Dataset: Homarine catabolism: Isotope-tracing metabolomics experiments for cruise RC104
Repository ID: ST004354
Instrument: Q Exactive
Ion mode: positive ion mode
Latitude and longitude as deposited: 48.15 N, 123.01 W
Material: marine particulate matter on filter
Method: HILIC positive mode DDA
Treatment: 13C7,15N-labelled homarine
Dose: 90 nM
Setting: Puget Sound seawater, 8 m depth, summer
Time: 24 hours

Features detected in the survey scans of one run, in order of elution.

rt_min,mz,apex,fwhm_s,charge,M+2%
11.39,99.056,1.1e4,65,-,-
11.39,71.069,9.7e3,78,-,-
11.39,98.072,9.0e3,34,-,-
11.39,132.043,8.6e3,6,-,-
11.39,323.063,7.9e3,24,-,-
11.39,501.913,7.5e3,11,-,-
11.40,163.033,4.1e4,52,-,-
11.40,321.106,3.1e4,16,-,-
11.40,151.035,2.2e4,37,-,-
11.40,133.074,2.1e4,14,-,-
11.40,91.052,1.8e4,18,-,-
11.40,210.058,9.3e3,19,-,-
11.40,270.109,8.5e3,9,-,-
11.40,142.002,8.2e3,53,-,-
11.40,242.996,7.2e3,16,-,-
11.42,284.197,3.6e4,192,-,-
11.42,230.095,1.7e4,15,-,-
11.42,93.065,1.7e4,16,-,-
11.42,184.073,1.2e4,16,-,-
11.42,198.011,1.2e4,24,-,-
11.42,235.104,1.1e4,12,-,-
11.42,144.065,9.1e3,35,-,-
11.42,114.066,9.0e3,9,-,-
11.42,279.995,8.8e3,11,-,-
11.42,168.050,7.9e3,10,-,-
11.42,210.054,7.1e3,15,-,-
11.42,95.086,6.9e3,16,-,-
11.45,201.017,1.1e4,23,-,-
11.45,143.081,8.9e3,26,-,-
11.45,259.107,8.6e3,13,-,-
11.45,210.047,8.3e3,20,-,-
11.45,88.089,6.8e3,8,-,-
11.47,105.043,3.2e4,117,-,-
11.47,122.688,1.2e4,35,-,-
11.47,123.394,1.1e4,33,-,-
11.47,439.994,1.1e4,45,-,-
11.47,275.091,1.1e4,51,-,-
11.47,164.612,9.1e3,48,-,-
11.47,163.524,8.9e3,29,-,-
11.47,153.050,8.7e3,66,-,-
11.47,123.112,8.6e3,32,-,-
11.47,170.027,8.1e3,6,-,-
11.47,141.113,7.8e3,31,-,-
11.47,149.013,7.1e3,13,-,-
11.49,259.008,3.4e4,26,-,-
11.49,84.012,3.2e4,56,-,-
11.49,271.008,1.9e4,43,-,-
11.49,300.977,1.6e4,14,-,-
11.49,302.998,1.1e4,19,-,-
11.49,156.984,1.1e4,17,-,-
11.49,178.082,1.0e4,55,-,-
11.49,112.100,9.7e3,19,-,-
11.49,436.341,8.2e3,16,-,-
11.49,160.073,8.1e3,8,-,-
11.49,222.112,7.2e3,10,-,-
11.49,359.138,7.0e3,8,-,-
11.49,280.992,6.7e3,19,-,-
11.52,278.995,3.7e4,14,-,-
11.52,383.399,2.9e4,192,-,-
11.52,140.004,2.5e4,29,-,-
11.52,270.011,1.7e4,32,-,-
11.52,142.048,1.3e4,41,-,-
11.52,318.975,1.3e4,11,-,-
11.52,215.089,1.1e4,23,-,-
11.52,346.987,1.1e4,24,-,-
11.52,208.169,8.2e3,10,-,-
11.54,137.980,1.4e4,58,-,-
11.54,201.001,9.8e3,19,-,-
11.54,184.181,8.5e3,64,-,-
11.54,194.102,8.5e3,17,-,-
11.54,259.950,8.3e3,12,-,-
11.54,423.918,8.1e3,11,-,-
11.56,195.068,4.2e4,17,-,-
11.56,110.027,2.5e4,17,-,-
11.56,113.071,1.2e4,30,-,-
11.56,76.076,1.1e4,33,-,-
11.56,254.999,7.9e3,30,-,-
11.56,115.964,7.7e3,28,-,-
11.56,111.020,6.7e3,10,-,-
11.58,152.093,3.0e4,21,-,-
11.58,140.047,2.4e4,18,-,-
11.58,138.027,2.3e4,186,-,-
11.58,171.076,1.8e4,21,-,-
11.58,320.109,1.2e4,43,-,-
11.58,334.126,9.9e3,11,-,-
11.58,260.009,8.8e3,26,-,-
11.58,274.985,7.6e3,23,-,-
11.58,75.094,7.5e3,33,-,-
11.58,186.961,7.3e3,25,-,-
11.61,496.917,1.1e4,44,-,-
11.61,143.066,9.0e3,8,-,-
11.61,167.043,9.0e3,35,-,-
11.61,234.133,8.5e3,28,-,-
11.61,88.113,8.3e3,33,-,-
11.61,317.941,7.6e3,12,-,-
11.61,211.107,7.2e3,11,-,-
11.61,125.076,6.9e3,16,-,-
11.63,158.986,2.0e4,95,-,-
11.63,164.981,1.3e4,43,-,-
11.63,261.005,1.2e4,23,-,-
